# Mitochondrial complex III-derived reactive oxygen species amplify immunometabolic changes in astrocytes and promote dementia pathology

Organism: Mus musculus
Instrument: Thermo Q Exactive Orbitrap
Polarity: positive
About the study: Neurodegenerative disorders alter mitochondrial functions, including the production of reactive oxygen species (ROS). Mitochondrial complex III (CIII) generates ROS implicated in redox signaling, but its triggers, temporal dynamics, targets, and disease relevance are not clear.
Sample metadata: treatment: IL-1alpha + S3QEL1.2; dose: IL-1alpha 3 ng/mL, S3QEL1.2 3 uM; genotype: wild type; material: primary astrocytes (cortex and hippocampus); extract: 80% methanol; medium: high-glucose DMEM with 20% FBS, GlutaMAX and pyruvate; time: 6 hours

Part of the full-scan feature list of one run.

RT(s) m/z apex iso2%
678 308.090 7.9e7 4
678 615.174 2.0e6 9
678 104.070 9.5e5 -
678 637.157 8.1e5 -
678 179.048 7.8e5 -
678 84.044 5.5e5 -
679 120.065 1.6e6 -
681 84.044 1.7e6 -
681 206.077 5.0e5 -
683 306.129 7.2e6 2
683 175.071 1.1e6 -
683 329.091 1.1e6 -
684 102.055 4.2e6 -
684 328.111 1.3e6 -
684 335.063 9.4e5 -
685 249.108 1.4e7 1
685 330.072 7.6e6 4
685 131.053 1.4e6 -
685 123.055 1.3e6 -
685 148.054 1.3e6 -
685 346.046 1.0e6 11
685 104.070 9.7e5 -
686 156.077 1.0e7 -
687 148.060 2.3e8 1
687 130.050 3.1e7 1
687 149.064 1.3e7 1
687 102.055 4.6e6 -
687 171.076 3.5e6 -
687 271.089 1.2e6 -
690 231.097 1.0e6 -
690 192.024 6.4e5 -
690 435.127 5.8e5 -
691 144.065 1.2e7 -
691 116.070 3.2e6 -
691 288.074 2.2e6 5
691 310.056 7.4e5 -
692 212.095 3.6e6 5
692 104.070 1.1e6 -
695 162.076 1.1e8 1
695 144.065 1.4e7 1
695 116.070 3.8e6 -
695 185.092 7.3e5 -
697 184.058 1.4e6 -
697 162.081 6.0e5 -
701 90.055 1.1e6 -
701 177.102 5.0e5 -
702 88.039 1.2e6 -
702 81.045 7.9e5 -
702 178.008 5.9e5 -
702 116.034 5.6e5 -
703 134.045 1.8e7 1
703 160.076 8.8e5 -
703 298.101 6.9e5 -
704 276.119 5.5e6 1
709 275.052 2.0e6 2
709 297.034 5.2e5 -
710 205.082 9.3e6 1
710 177.062 6.1e5 -
712 199.044 2.3e6 -
713 164.055 8.5e6 1
715 310.113 1.1e6 -
715 164.008 6.3e5 -
716 277.139 3.6e6 1
716 104.070 1.5e6 -
716 283.045 1.1e6 -
716 276.155 8.9e5 -
718 142.026 7.3e6 1
718 195.003 5.2e5 -
719 173.021 1.9e6 -
720 242.077 9.2e6 -
721 235.092 3.5e6 2
721 292.113 1.5e6 -
722 260.196 6.1e5 -
724 223.074 1.5e6 -
724 353.061 1.4e6 -
725 470.143 8.0e5 -
726 634.114 8.6e5 4
726 445.060 6.4e5 -
727 212.043 3.9e7 1
727 423.078 4.4e6 2
727 132.077 2.0e6 -
727 234.025 1.1e6 -
731 615.153 7.4e5 6
731 324.058 4.9e5 -
732 337.171 3.4e6 2
732 309.165 8.6e5 -
735 608.088 3.3e6 5
735 625.114 7.0e5 6
735 630.070 5.7e5 -
737 249.054 2.9e6 4
738 204.086 2.6e7 1
738 186.076 8.3e6 1
738 138.055 3.9e6 -
738 428.036 2.3e6 -
738 144.065 2.0e6 -
738 168.065 1.4e6 -
738 126.055 1.1e6 -
738 499.116 8.4e5 8
740 243.074 6.8e5 -
742 416.860 4.8e6 2
742 98.984 2.4e6 -
742 433.886 1.7e6 3
742 336.893 1.5e6 -
743 196.961 1.1e6 -
743 414.883 1.1e6 12
743 116.011 6.9e5 -
743 357.933 6.5e5 13
744 140.011 3.4e6 -
744 400.900 1.0e6 -
746 192.032 4.1e7 4
746 146.027 6.6e6 5
750 144.982 8.5e5 43
754 83.060 2.4e6 -
759 114.091 1.0e6 -
759 243.026 7.0e5 -
765 291.129 4.4e6 1
769 438.842 1.3e6 -
769 243.074 5.6e5 -
780 427.094 1.1e6 8
781 186.016 1.9e6 1
783 310.113 1.9e6 2
784 203.150 1.7e6 -
786 529.985 5.8e5 -
789 725.925 7.7e5 18
791 212.095 4.9e6 -
791 165.051 1.4e6 13
792 508.002 2.1e7 3
792 529.969 2.5e6 16
792 627.948 9.9e5 18
792 525.029 6.6e5 -
794 570.998 3.5e6 15
795 83.060 2.6e6 -
795 136.062 2.3e6 -
795 206.077 7.9e5 15
797 584.088 2.5e6 5
800 405.009 2.0e6 3
800 422.035 1.5e6 3
807 147.076 7.5e6 -
807 130.050 3.3e6 -
807 309.129 2.3e6 -
807 258.110 8.7e5 -
807 162.076 7.0e5 -
811 277.103 1.0e6 -
820 83.060 2.0e6 -
820 274.014 7.8e5 5
825 635.140 1.1e6 -
826 613.158 1.1e7 10
826 189.159 4.1e6 1
826 83.060 2.3e6 -
826 307.083 7.3e5 -
834 187.000 1.2e6 1
835 208.982 7.1e5 -
840 442.146 5.6e5 3
851 355.018 8.9e5 2
864 126.055 7.2e5 -
865 147.076 1.4e6 -
865 506.957 6.1e5 4
866 502.001 2.8e6 3
866 484.975 1.7e6 4
866 168.989 8.0e5 -
866 547.971 4.8e5 17
874 116.070 1.6e6 -
876 133.097 3.1e6 -
880 483.991 2.3e6 3
883 136.062 6.0e5 -
889 118.086 5.9e6 -
889 104.070 1.0e6 -
890 215.016 7.7e5 -
890 126.055 7.1e5 -
898 126.055 7.3e5 -
902 161.128 7.4e6 -
903 144.102 1.0e6 -
911 142.948 5.3e5 -
913 246.181 1.9e6 1
923 523.997 1.5e6 3
924 126.055 7.3e5 -
933 131.089 7.7e5 -
935 84.081 6.0e5 -
936 129.102 7.9e5 -
940 123.055 1.1e6 -
941 147.107 7.2e5 -
941 136.062 5.7e5 -
942 131.089 1.5e6 -
942 129.102 1.2e6 -
942 126.055 7.5e5 -
943 152.047 7.3e5 -
943 81.045 5.0e5 -
945 147.113 1.1e8 -
945 130.086 2.4e7 -
945 83.060 1.6e6 -
945 84.081 1.1e6 -
945 358.200 7.3e5 5
945 598.067 5.5e5 6
946 169.094 1.6e6 -
946 148.110 8.4e5 -
946 293.218 6.7e5 -
952 83.060 1.6e6 -
961 163.133 3.9e6 -
962 83.060 1.7e6 -
966 126.055 7.2e5 -
